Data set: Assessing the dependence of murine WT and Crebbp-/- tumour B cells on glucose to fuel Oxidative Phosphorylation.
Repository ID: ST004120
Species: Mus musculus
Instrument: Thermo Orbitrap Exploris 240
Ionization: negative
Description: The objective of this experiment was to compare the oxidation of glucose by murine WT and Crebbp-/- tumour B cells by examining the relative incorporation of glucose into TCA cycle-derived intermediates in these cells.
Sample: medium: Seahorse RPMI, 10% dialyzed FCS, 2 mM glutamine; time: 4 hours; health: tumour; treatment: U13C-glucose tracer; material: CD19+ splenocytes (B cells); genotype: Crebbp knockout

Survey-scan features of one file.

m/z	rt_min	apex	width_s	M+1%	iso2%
80.965	8.19	1.0e6	13	-	-
165.019	8.19	9.3e5	62	11	-
129.019	8.19	8.4e5	43	-	-
102.056	8.21	1.0e6	12	10	4
146.046	8.22	3.9e7	9	0	6
147.049	8.22	3.8e6	9	-	-
315.081	8.22	3.1e6	9	19	14
357.134	8.22	1.7e6	10	17	7
81.046	8.24	1.0e6	10	-	-
170.997	8.24	8.1e5	6	-	-
146.046	8.28	2.5e7	5	-	-
182.059	8.33	3.2e6	5	-	-
132.030	8.34	1.1e7	3	-	-
96.970	8.34	5.1e6	5	-	-
96.970	8.36	5.3e6	8	-	-
244.059	8.36	4.9e6	8	6	1
78.959	8.36	1.1e6	8	-	-
81.046	8.37	1.0e6	15	-	-
202.079	8.42	9.3e5	10	-	-
315.096	8.44	1.0e6	8	14	7
132.030	8.45	3.2e7	10	9	7
135.040	8.45	1.4e6	10	6	-
88.040	8.45	1.2e6	9	10	6
174.041	8.45	1.1e6	9	9	-
80.965	8.45	9.9e5	8	-	-
287.050	8.47	2.5e6	8	18	14
94.981	8.48	2.5e6	16	-	-
343.118	8.48	8.5e5	10	18	7
94.981	8.53	3.0e6	5	-	-
132.030	8.57	1.5e7	7	-	-
163.062	8.59	1.2e6	30	-	-
80.965	8.64	9.2e5	30	-	-
81.046	8.68	9.2e5	9	-	-
94.981	8.72	3.6e6	11	-	-
194.906	8.73	4.1e6	7	-	-
166.054	8.73	3.4e6	12	-	-
172.958	8.77	1.9e6	19	-	-
194.906	8.80	3.5e6	4	-	-
147.030	8.84	1.7e6	7	7	3
612.094	8.86	1.0e6	9	19	26
617.111	8.86	8.7e5	9	15	14
94.981	8.88	2.8e6	7	-	-
81.046	8.88	8.8e5	15	-	-
166.054	8.89	3.0e6	8	-	-
194.906	8.95	4.3e6	3	-	-
431.039	8.95	1.6e6	15	29	12
426.022	8.97	3.4e6	15	11	10
145.014	9.00	5.6e6	7	9	6
101.024	9.00	2.0e6	8	9	5
94.981	9.02	2.4e6	7	-	-
78.959	9.02	1.3e6	4	-	-
351.100	9.02	8.7e5	9	-	-
140.012	9.03	7.3e6	6	3	-
202.079	9.05	8.6e5	34	-	-
140.012	9.06	9.0e6	6	2	1
281.031	9.06	4.4e6	7	5	2
303.013	9.06	9.1e5	7	5	-
116.929	9.06	7.9e5	5	-	-
194.906	9.09	2.2e6	5	-	-
81.046	9.09	9.0e5	8	-	-
78.959	9.11	2.6e6	6	-	-
237.989	9.12	2.0e6	6	3	-
80.965	9.12	9.9e5	8	-	-
96.970	9.16	3.5e7	4	-	-
196.895	9.16	9.9e6	4	-	-
197.895	9.16	1.1e6	4	-	-
178.884	9.16	1.0e6	4	-	-
531.919	9.16	9.5e5	7	-	-
163.062	9.17	1.3e6	14	-	-
96.970	9.19	6.1e7	5	-	-
194.946	9.19	3.4e7	5	-	-
78.959	9.19	1.1e7	3	-	-
96.970	9.20	6.4e7	6	0	1
176.936	9.20	2.2e7	11	0	2
292.923	9.20	1.6e7	14	1	3
390.900	9.20	5.1e6	15	-	-
488.877	9.20	2.4e6	12	-	-
202.079	9.20	1.8e6	8	-	-
78.959	9.22	1.2e7	8	-	-
586.854	9.22	1.4e6	10	-	-
158.925	9.22	8.2e5	12	-	-
96.970	9.25	6.1e7	15	0	-
414.846	9.25	1.6e6	19	6	5
78.959	9.26	1.0e7	5	-	-
512.823	9.26	4.3e6	19	5	4
166.054	9.26	1.4e6	7	-	-
610.800	9.28	2.2e6	19	6	4
163.062	9.28	1.2e6	5	-	-
80.965	9.28	9.7e5	12	-	-
133.014	9.29	4.8e6	4	-	-
196.895	9.31	5.9e6	4	-	-
81.046	9.32	9.5e5	101	-	-
133.014	9.34	1.2e7	9	11	8
115.004	9.34	1.2e6	5	9	7
133.014	9.40	1.3e7	7	-	-
196.895	9.42	5.4e6	4	-	-
166.054	9.42	1.5e6	11	-	-
78.959	9.43	3.5e6	4	-	-
94.981	9.43	1.6e6	11	-	-
412.882	9.43	1.4e6	34	-	-
